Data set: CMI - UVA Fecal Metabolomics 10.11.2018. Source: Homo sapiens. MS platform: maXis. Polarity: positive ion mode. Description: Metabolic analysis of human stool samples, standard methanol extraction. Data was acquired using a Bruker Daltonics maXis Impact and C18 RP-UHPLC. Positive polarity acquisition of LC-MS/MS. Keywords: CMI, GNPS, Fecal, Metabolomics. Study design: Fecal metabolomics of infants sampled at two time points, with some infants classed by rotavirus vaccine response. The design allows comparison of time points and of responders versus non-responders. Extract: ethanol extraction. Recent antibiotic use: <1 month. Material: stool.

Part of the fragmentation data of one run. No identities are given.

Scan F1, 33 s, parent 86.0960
84.959 55
86.061 150
86.096 999

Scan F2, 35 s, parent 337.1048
83.048 71
84.047 49
85.028 39
86.096 52
105.032 41
108.044 46
109.071 39
135.988 45
156.101 42
159.113 46
160.097 58
164.105 63
189.120 38
200.128 69
207.104 65
218.063 45
253.113 55
261.908 42
281.153 109
297.843 40
317.081 55
337.104 999

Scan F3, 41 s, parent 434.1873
97.028 100
105.035 85
118.089 125
123.056 100
127.085 221
132.063 103
150.979 88
169.097 196
170.054 123
170.105 133
180.146 93
185.035 85
204.093 168
215.099 118
224.076 88
232.132 100
247.101 83
261.106 83
290.940 100
312.084 95
415.207 178
434.191 999

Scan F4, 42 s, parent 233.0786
84.960 139
86.077 115
86.095 465
105.028 115
108.997 97
113.966 127
120.063 97
124.989 127
125.985 284
128.107 94
128.986 100
137.095 97
143.998 94
163.024 100
165.010 133
172.006 106
176.989 139
177.044 163
186.109 100
214.145 121
215.027 136
233.081 999

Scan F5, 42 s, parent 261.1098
84.044 104
85.027 77
86.096 434
87.031 116
98.096 91
124.992 60
131.056 204
132.100 67
144.062 62
146.080 135
148.000 85
158.115 70
176.982 60
181.093 60
182.115 156
188.073 105
190.069 81
200.128 841
218.142 109
228.124 265
246.135 999
261.107 227

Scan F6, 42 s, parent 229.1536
77.037 138
97.025 82
100.077 173
105.033 429
106.033 73
113.035 125
116.963 75
131.975 71
149.035 140
149.061 999
150.065 224
151.036 73
162.974 88
172.986 73
182.037 88
187.026 77
196.053 92
200.085 73
211.106 150
212.103 79
212.176 73
213.133 73

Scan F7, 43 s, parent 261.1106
86.097 259
87.031 210
87.099 105
98.095 62
125.006 47
128.106 125
131.055 112
132.101 121
136.065 71
143.114 162
146.081 46
173.021 54
179.009 71
182.117 51
186.060 131
190.070 81
200.127 629
218.139 331
228.076 71
228.123 287
246.136 999
261.112 214

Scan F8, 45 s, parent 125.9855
80.991 36
84.043 65
84.959 999
88.932 24
94.021 34
97.931 32
102.971 152
110.027 34
110.059 39
112.964 30
114.043 38
122.041 44

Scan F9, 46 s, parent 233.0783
84.960 235
95.075 52
105.033 56
125.987 122
129.031 51
140.054 62
143.997 143
144.959 95
145.017 59
153.010 52
155.007 62
156.098 51
163.075 52
165.010 55
165.994 62
193.001 171
198.114 60
206.981 56
209.053 53
214.928 52
223.044 55
233.080 999

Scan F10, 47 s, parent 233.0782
84.042 384
84.957 999
96.047 490
96.080 375
100.989 624
105.032 663
116.961 423
117.054 451
118.979 375
125.989 951
127.041 375
143.999 951
144.999 423
161.102 576
162.966 576
176.996 432
181.034 423
189.035 403
190.964 538
204.103 528
217.039 461
218.063 413

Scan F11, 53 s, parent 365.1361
86.096 123
87.032 70
127.033 62
153.030 65
164.108 111
167.070 72
190.034 62
200.120 70
203.141 125
226.119 62
230.138 91
233.030 67
244.113 65
261.074 91
262.868 82
281.156 168
292.944 65
297.082 103
309.007 62
329.154 74
347.192 106
365.137 999

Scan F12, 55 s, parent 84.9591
82.981 106
84.959 999

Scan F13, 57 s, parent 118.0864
90.947 98
96.017 122
99.046 62
103.054 31
105.040 101
118.084 999

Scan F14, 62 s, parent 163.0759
84.959 874
87.083 110
91.053 70
102.969 279
103.976 81
105.034 703
117.977 107
120.080 351
134.028 90
138.062 102
139.031 122
154.965 110
158.069 105
163.075 999

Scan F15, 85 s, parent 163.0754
84.960 999
95.049 44
98.015 64
99.044 69
101.061 60
102.971 81
103.038 55
105.032 468
106.992 35
116.993 44
118.941 168
120.939 64
134.007 41
143.956 42
144.986 85
145.017 344
163.077 512

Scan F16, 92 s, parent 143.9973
81.035 59
84.959 999
86.009 62
89.007 42
97.994 48
101.058 43
102.970 209
104.015 56
105.038 82
110.971 39
114.044 46
118.084 51
120.023 39
125.062 138
127.027 46
131.019 73
132.036 62
136.026 59
139.994 62
140.989 60
142.034 90
143.996 68

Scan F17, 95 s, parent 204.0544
77.040 78
84.959 999
90.949 71
98.975 78
113.961 92
126.054 169
134.957 134
141.949 106
143.997 117
145.010 120
151.071 117
157.963 134
158.114 53
162.050 131
163.961 138
165.007 120
176.974 159
177.041 88
179.030 141
184.004 155
186.057 127

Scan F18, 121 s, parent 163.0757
76.976 43
84.960 999
85.027 96
91.040 59
102.972 151
105.035 940
114.955 75
117.981 83
118.943 65
145.016 71
146.999 85
163.074 527

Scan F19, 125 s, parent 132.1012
75.025 40
81.012 62
84.960 325
86.095 999
87.099 109
101.019 75
103.974 57
113.965 40
132.101 204

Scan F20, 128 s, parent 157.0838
84.961 84
87.043 179
98.985 95
112.077 132
113.058 102
114.987 187
116.023 95
117.022 51
117.086 154
123.964 146
129.982 84
146.034 187
157.085 999

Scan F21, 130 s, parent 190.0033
84.959 999
85.031 67
88.014 56
98.989 52
100.970 66
102.971 281
105.035 67
120.989 73
121.904 60
125.980 56
130.971 60
138.025 88
141.047 81
142.999 62
147.991 86
150.017 56
162.974 88
163.025 159
163.965 66
176.932 56
181.031 92
184.132 71

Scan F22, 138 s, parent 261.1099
82.027 90
97.031 111
101.106 126
108.044 318
109.047 102
124.015 78
140.073 111
146.990 111
155.073 87
155.109 132
163.009 120
167.062 96
171.049 105
174.984 111
182.081 999
183.051 105
201.021 120
202.106 87
204.033 111
211.018 105
214.146 201
261.111 744

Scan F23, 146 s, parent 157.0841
77.006 98
81.058 108
86.036 128
97.064 77
98.980 141
101.054 81
106.991 121
111.044 138
112.028 192
113.964 81
114.986 104
115.871 81
138.106 148
139.958 118
140.043 138
140.106 155
140.949 87
143.050 141
157.083 999

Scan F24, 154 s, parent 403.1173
86.096 64
95.052 29
96.043 51
112.021 54
132.078 35
138.056 40
140.016 999
141.017 66
142.030 66
163.078 46
166.032 54
182.026 298
183.028 70
184.043 120
208.041 72
222.115 30
225.107 31
231.173 32
254.048 79
349.086 690
350.090 72
351.079 41

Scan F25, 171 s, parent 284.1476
85.030 20
108.043 25
112.087 999
113.092 36
114.065 20
140.014 21
162.110 20
163.077 23
164.068 50
182.019 24
224.028 36
265.138 48
267.130 22
284.148 426

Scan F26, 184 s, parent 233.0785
77.036 142
81.069 149
87.984 129
96.089 115
105.034 115
105.065 142
109.100 132
117.068 142
127.075 119
132.080 135
136.100 135
144.079 119
159.065 142
161.126 119
183.070 152
188.105 135
193.034 122
199.047 146
201.129 119
209.100 210
215.186 159
233.075 999

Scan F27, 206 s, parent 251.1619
81.069 37
91.052 37
95.048 41
112.991 37
122.080 34
130.996 37
148.109 46
171.034 34
174.126 39
182.052 52
191.105 35
195.081 34
210.084 37
210.230 52
213.101 33
218.039 37
229.091 34
229.148 54
231.060 34
233.153 75
239.097 33
251.162 999

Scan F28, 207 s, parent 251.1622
85.065 47
99.081 74
101.060 61
109.063 58
119.085 66
123.086 45
129.026 48
134.045 46
137.081 43
153.074 57
160.995 53
182.049 111
183.041 43
206.155 48
209.131 45
215.103 79
233.146 50
234.151 64
238.097 134
242.079 49
247.082 56
251.161 999

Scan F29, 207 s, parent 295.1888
91.053 101
95.086 71
111.043 68
119.084 99
145.099 88
160.992 106
161.136 80
191.103 89
197.013 68
203.058 99
209.119 81
211.074 73
217.125 96
245.037 71
259.169 88
261.156 91
262.159 99
276.163 68
278.178 120
293.186 150
293.226 130
295.190 999

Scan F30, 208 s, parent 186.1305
75.026 303
84.960 93
105.032 106
107.050 79
116.970 89
125.043 121
126.971 143
130.978 74
145.105 253
147.110 76
152.078 116
160.958 108
161.974 79
163.027 155
163.113 999
164.121 180
167.114 89
168.080 118
181.128 305
181.941 76
182.129 101
186.132 121

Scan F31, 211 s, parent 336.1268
108.046 86
109.052 265
130.058 114
135.068 98
140.016 70
142.038 76
150.053 73
151.064 108
152.016 107
168.049 252
178.031 78
180.010 274
184.039 231
194.028 291
210.057 999
211.058 141
220.046 103
276.106 138
294.115 328
295.128 93
319.197 91
336.127 85

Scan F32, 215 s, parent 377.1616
105.033 86
112.990 26
117.001 27
160.992 159
179.002 165
180.004 25
191.058 34
197.012 170
197.084 89
206.089 67
209.067 21
215.023 111
258.102 999
259.103 24
260.102 22
277.076 27
295.085 81
313.097 31

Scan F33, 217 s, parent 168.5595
77.037 127
84.961 71
85.962 110
104.904 116
105.033 999
106.026 82
109.064 76
112.989 141
114.024 76
116.988 125
128.985 99
129.024 88
130.977 88
131.005 71
140.116 74
145.022 119
149.062 153
150.092 88
157.047 178
160.993 153
165.046 164
166.052 130

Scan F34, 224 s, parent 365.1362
81.068 136
111.081 63
123.087 96
127.113 102
143.090 73
149.099 76
157.103 81
160.995 111
168.028 73
198.089 61
223.085 62
229.072 84
245.080 76
277.090 61
290.695 65
314.887 83
347.209 65
347.277 81
349.217 72
363.175 151
363.214 134
365.138 999

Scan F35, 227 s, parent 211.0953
77.037 56
81.033 50
81.070 60
95.083 47
105.034 506
106.035 100
109.100 120
119.034 37
134.106 39
135.041 45
141.019 37
145.016 42
149.060 999
150.061 110
155.110 60
159.114 44
166.080 40
171.032 43
185.071 41
192.136 42
193.124 101
205.040 51

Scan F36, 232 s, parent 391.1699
123.081 150
138.128 387
139.053 117
140.016 999
141.019 102
142.075 79
149.024 89
166.031 140
167.108 143
182.027 348
197.009 100
208.018 85
208.042 331
209.043 129
250.149 93
264.152 100
311.716 81
349.162 175
373.235 85
389.231 153
389.292 81
391.171 672

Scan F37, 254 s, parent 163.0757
77.004 63
84.958 76
85.032 89
91.051 81
94.070 87
100.990 107
105.032 910
109.063 71
123.083 47
127.089 68
160.996 60
163.073 999

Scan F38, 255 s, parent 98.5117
87.004 629
88.021 795
94.013 462
96.008 999

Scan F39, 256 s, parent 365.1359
84.082 39
85.027 119
92.058 44
119.084 69
129.074 64
133.102 55
147.032 46
160.073 39
163.146 53
168.174 39
199.143 38
209.128 41
216.101 44
240.984 41
274.201 68
320.124 37
342.183 46
346.207 37
363.178 51
363.270 58
363.296 48
365.136 999

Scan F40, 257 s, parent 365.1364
85.028 44
93.070 45
107.084 76
109.101 47
122.052 43
123.116 47
135.020 62
161.100 82
162.105 58
167.169 54
173.030 47
176.076 65
196.043 93
217.199 43
220.062 61
262.057 44
274.194 98
302.186 114
320.222 46
363.220 71
363.279 51
365.138 999

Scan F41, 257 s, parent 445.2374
86.095 85
95.083 64
97.063 61
101.060 50
109.100 53
114.036 881
115.038 66
119.084 64
121.100 46
132.101 46
138.998 45
159.120 49
196.063 48
199.023 46
218.114 48
227.121 192
252.154 53
273.128 999
274.121 98
340.171 48
443.245 47
445.236 101

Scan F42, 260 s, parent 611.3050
82.073 64
113.072 68
115.054 72
147.117 87
167.107 68
172.109 68
179.011 70
187.041 68
227.122 78
233.148 68
269.107 68
345.136 74
348.235 75
369.196 71
395.251 71
508.684 64
577.374 75
579.384 70
608.385 63
609.329 97
609.371 117
611.309 999

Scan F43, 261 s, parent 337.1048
93.068 15
107.090 11
109.100 10
163.074 21
177.171 11
193.118 9
193.977 10
197.136 11
235.169 10
248.169 10
267.210 9
285.072 13
290.184 11
292.216 17
295.051 13
303.040 12
315.119 12
317.215 16
329.671 10
335.188 26
335.223 108
337.106 999

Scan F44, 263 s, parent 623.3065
125.095 68
151.111 79
161.100 73
212.913 81
225.926 87
228.910 99
245.934 236
247.939 81
248.915 82
287.940 107
331.955 71
351.958 90
355.168 79
372.973 75
385.189 80
415.972 101
452.204 86
476.002 114
539.996 141
620.338 90
621.400 71
623.307 999

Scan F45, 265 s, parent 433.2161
80.045 214
96.043 138
101.060 130
105.034 133
119.089 125
121.027 130
136.083 125
138.057 157
139.065 311
140.013 230
153.076 146
182.026 200
183.029 125
247.094 130
260.084 173
291.106 141
319.199 184
339.234 144
387.212 336
400.288 130
416.298 138
433.218 999

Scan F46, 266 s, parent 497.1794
86.095 53
89.061 77
105.031 111
121.099 59
129.053 80
136.046 53
171.103 91
227.066 63
255.174 57
257.150 65
261.110 60
277.067 65
295.189 90
318.152 55
334.095 56
339.189 70
351.234 55
365.154 67
375.148 77
381.098 70
478.798 72
497.178 999

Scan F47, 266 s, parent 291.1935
95.043 462
99.045 370
119.089 324
121.010 361
146.101 379
151.114 453
158.043 351
165.028 444
169.129 333
176.054 342
187.096 342
215.024 370
221.072 333
227.058 407
245.073 351
247.077 407
249.104 389
259.724 444
275.154 453
289.173 564
289.300 416
291.191 999

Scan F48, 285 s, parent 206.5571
77.038 129
95.049 25
105.033 999
106.037 65
116.996 38
118.003 31
125.096 33
147.080 36
147.985 87
148.082 30
149.064 31
150.128 34
152.144 38
160.987 64
164.977 27
167.008 29
177.005 25
179.003 206
188.142 34
194.974 35
195.017 53
197.012 120

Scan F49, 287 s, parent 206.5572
77.038 180
81.036 70
105.033 999
106.032 111
109.071 42
117.000 67
140.068 48
143.990 58
147.984 65
149.019 60
151.057 60
160.991 97
161.992 74
164.966 60
164.982 74
165.995 55
179.002 224
191.108 60
196.118 56
196.952 72
197.012 99
204.052 69

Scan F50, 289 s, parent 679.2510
85.063 46
135.092 55
149.054 50
153.073 41
161.097 43
174.057 39
175.146 48
223.125 40
337.107 546
338.109 340
339.114 87
343.136 38
355.277 46
365.136 999
366.137 271
367.142 94
397.159 40
491.330 47
524.713 50
619.222 97
636.203 57
677.384 71

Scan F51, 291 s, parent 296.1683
89.936 105
93.061 99
95.045 121
108.043 999
109.048 171
117.090 86
121.058 90
127.113 88
133.104 112
142.033 173
149.058 101
150.057 222
150.136 88
161.014 90
191.105 92
196.143 99
201.929 88
254.160 542
276.206 132
277.214 193
294.214 112
296.169 393

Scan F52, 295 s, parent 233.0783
90.947 72
99.040 74
105.033 124
108.998 76
111.048 96
111.080 72
121.100 65
124.121 65
126.103 76
127.110 62
141.021 122
153.090 84
158.118 65
160.991 60
163.028 62
187.061 105
191.023 93
197.066 84
204.175 112
206.117 81
208.130 96
233.081 999

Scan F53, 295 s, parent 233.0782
84.961 84
99.074 94
105.031 133
115.041 119
132.901 82
144.957 59
147.063 122
150.077 59
164.077 129
171.069 47
173.128 77
184.880 51
184.954 70
185.114 49
188.964 42
191.018 98
197.020 89
211.139 101
218.070 110
223.045 82
223.129 49
233.080 999

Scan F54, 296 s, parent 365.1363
93.070 40
95.083 47
96.086 42
97.067 48
106.035 43
135.117 45
149.007 44
153.016 42
168.064 42
168.079 40
168.150 45
175.139 58
178.121 45
191.114 52
209.115 52
216.184 43
219.215 46
345.214 74
349.172 54
363.137 55
363.249 114
365.138 999

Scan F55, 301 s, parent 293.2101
81.071 302
95.055 140
101.023 298
123.085 204
124.083 145
125.889 140
156.979 378
158.975 183
173.130 234
174.989 149
179.058 170
187.008 157
200.016 166
203.175 162
204.056 230
215.063 162
223.130 242
253.140 999
267.058 264
290.713 145
291.280 145
293.214 842

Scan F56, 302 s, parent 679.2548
99.080 67
142.077 55
145.106 57
162.091 68
173.047 77
210.119 80
250.111 56
287.139 56
337.104 444
338.108 61
351.114 163
365.139 999
365.208 92
366.143 267
367.350 64
368.254 57
427.199 80
456.253 59
489.352 72
521.280 76
677.382 61
677.474 86

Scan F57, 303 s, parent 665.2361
89.058 69
105.031 24
149.093 34
155.102 25
177.112 45
197.011 26
215.017 22
278.212 22
289.068 30
303.083 23
337.106 639
338.111 128
350.239 27
351.120 999
352.124 205
353.137 23
354.132 26
626.308 32
631.107 29
651.579 23
663.376 37
663.443 45

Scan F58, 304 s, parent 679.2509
102.064 46
155.072 47
203.145 58
211.095 47
256.152 48
278.220 47
302.037 54
337.106 168
338.109 85
339.114 57
341.282 59
351.121 999
352.125 108
363.251 69
365.093 87
365.135 522
366.143 157
369.200 77
395.220 66
538.307 50
677.363 132
677.430 85

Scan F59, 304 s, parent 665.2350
89.059 48
93.073 32
104.108 55
124.082 45
133.084 62
154.966 39
199.127 33
233.063 38
308.160 44
337.105 886
338.110 143
339.112 37
348.226 34
351.122 999
352.127 311
477.256 48
496.219 42
520.279 42
543.508 40
661.660 50
663.348 48
663.384 47

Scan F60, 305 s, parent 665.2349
87.040 52
89.057 140
93.072 80
102.066 82
117.089 59
124.081 78
176.024 52
177.113 141
191.143 64
243.146 66
251.087 51
253.198 86
265.170 54
337.104 806
338.109 179
339.117 74
351.122 999
352.122 162
365.161 80
388.238 53
662.463 69
663.373 65

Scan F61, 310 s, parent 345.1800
77.038 41
94.072 49
105.032 80
109.099 30
111.043 33
121.024 34
123.089 34
131.049 27
137.092 30
163.074 320
164.078 129
205.071 40
207.028 38
215.024 27
224.207 31
234.104 42
261.175 37
289.122 150
307.094 61
343.182 42
343.220 38
345.178 999

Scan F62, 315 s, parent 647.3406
98.984 693
109.027 184
127.037 196
133.087 137
145.050 73
155.013 104
171.006 127
173.019 160
183.001 137
184.073 76
207.004 474
225.011 92
243.024 100
281.043 640
299.052 74
313.275 135
317.063 999
318.066 148
337.105 663
338.114 159
353.204 74
647.343 123

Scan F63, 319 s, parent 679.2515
163.076 21
337.106 999
337.197 23
338.109 200
339.113 25
365.137 618
366.140 130
367.151 27
